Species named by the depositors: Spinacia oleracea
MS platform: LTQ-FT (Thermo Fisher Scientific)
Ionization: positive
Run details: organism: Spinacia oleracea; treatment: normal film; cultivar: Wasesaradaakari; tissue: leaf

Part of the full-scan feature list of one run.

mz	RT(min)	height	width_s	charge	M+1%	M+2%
1105.713	16.17	9.9e3	13	-	-	-
611.288	16.21	2.1e4	207	-	-	-
789.807	16.21	1.3e4	21	-	-	-
350.117	16.24	2.3e4	19	-	-	-
612.230	16.24	1.2e4	10	-	-	-
691.073	16.27	1.5e4	27	-	-	-
614.284	16.27	1.4e4	10	-	-	-
394.902	16.27	1.0e4	13	-	-	-
502.599	16.27	9.0e3	10	-	-	-
236.184	16.30	1.6e4	15	-	-	-
460.091	16.30	1.0e4	12	-	-	-
522.075	16.36	2.1e4	8	-	-	-
691.093	16.36	1.8e4	8	-	-	-
614.312	16.36	1.7e4	13	-	-	-
552.880	16.36	1.5e4	25	-	-	-
789.817	16.36	1.4e4	17	-	-	-
521.874	16.36	1.1e4	10	-	-	-
394.919	16.36	1.1e4	13	-	-	-
460.736	16.36	1.0e4	12	-	-	-
425.297	16.36	1.0e4	19	-	-	-
1105.727	16.36	9.9e3	21	-	-	-
921.442	16.36	9.3e3	25	-	-	-
1382.142	16.36	9.2e3	15	-	-	-
281.160	16.40	1.7e4	8	-	-	-
502.616	16.40	1.1e4	17	-	-	-
522.275	16.40	9.4e3	15	-	-	-
541.282	16.43	9.2e3	21	-	-	-
499.266	16.46	2.7e4	10	-	-	-
499.066	16.46	2.3e4	12	-	-	-
623.831	16.46	1.2e4	10	-	-	-
389.098	16.46	9.8e3	10	-	-	-
624.081	16.46	9.6e3	14	-	-	-
350.117	16.49	2.2e4	23	-	-	-
499.467	16.49	1.9e4	12	-	-	-
308.001	16.49	9.3e3	25	-	-	-
499.666	16.49	8.5e3	12	-	-	-
873.221	16.53	2.2e4	12	1	47	19
541.485	16.53	2.0e4	10	-	-	-
541.285	16.53	1.2e4	6	-	-	-
541.686	16.56	1.1e4	12	-	-	-
425.279	16.59	8.7e3	15	-	-	-
394.165	16.62	3.3e4	9	-	-	-
518.677	16.62	1.3e4	9	-	-	-
540.948	16.65	2.5e4	115	-	-	-
691.061	16.65	1.5e4	19	-	-	-
691.048	16.65	1.5e4	11	-	-	-
614.279	16.65	1.4e4	19	-	-	-
518.476	16.65	1.3e4	9	-	-	-
536.198	16.65	1.3e4	8	-	-	-
789.765	16.65	1.2e4	17	-	-	-
789.780	16.65	1.2e4	15	-	-	-
518.878	16.65	9.4e3	11	-	-	-
432.398	16.65	9.1e3	8	-	-	-
469.354	16.68	1.1e4	63	-	-	-
425.270	16.68	8.7e3	13	-	-	-
394.896	16.68	8.6e3	21	-	-	-
614.268	16.72	1.4e4	19	-	-	-
552.844	16.72	1.2e4	13	-	-	-
502.586	16.72	9.5e3	17	-	-	-
308.001	16.72	8.9e3	29	-	-	-
229.155	16.72	8.7e3	17	-	-	-
350.117	16.78	2.3e4	15	1	18	-
552.865	16.78	1.2e4	28	-	-	-
921.425	16.78	9.7e3	17	-	-	-
614.309	16.84	1.4e4	7	-	-	-
789.818	16.84	1.3e4	7	-	-	-
394.916	16.84	1.0e4	18	-	-	-
425.295	16.84	9.0e3	11	-	-	-
236.184	16.88	2.0e4	9	-	-	-
325.150	16.88	1.0e4	7	-	-	-
342.176	16.88	1.0e4	9	-	-	-
502.599	16.91	1.0e4	7	-	-	-
460.717	16.91	1.0e4	15	-	-	-
553.301	16.94	1.1e4	7	-	-	-
309.998	16.94	1.0e4	14	-	-	-
551.854	16.94	8.7e3	27	-	-	-
1105.710	16.96	1.0e4	14	-	-	-
553.501	16.96	9.9e3	9	-	-	-
339.129	16.99	1.1e4	7	-	-	-
691.070	17.02	2.0e4	27	-	-	-
614.277	17.02	2.0e4	20	-	-	-
504.722	17.02	1.7e4	10	-	-	-
789.791	17.02	1.6e4	41	-	-	-
425.277	17.02	1.2e4	20	-	-	-
921.412	17.02	1.2e4	12	-	-	-
337.486	17.02	8.7e3	9	-	-	-
552.844	17.05	1.3e4	18	-	-	-
1105.679	17.05	1.1e4	31	-	-	-
298.097	17.08	3.1e4	7	-	-	-
552.854	17.08	1.6e4	27	-	-	-
614.288	17.08	1.6e4	36	-	-	-
786.166	17.11	2.4e4	9	-	-	-
236.184	17.11	1.6e4	23	-	-	-
393.586	17.11	9.0e3	5	-	-	-
255.090	17.14	3.1e4	13	2	25	-
691.058	17.14	1.8e4	18	-	-	-
518.738	17.14	1.4e4	11	2	60	-
789.777	17.17	1.5e4	13	-	-	-
509.174	17.17	1.0e4	13	-	-	-
386.203	17.17	1.0e4	5	-	-	-
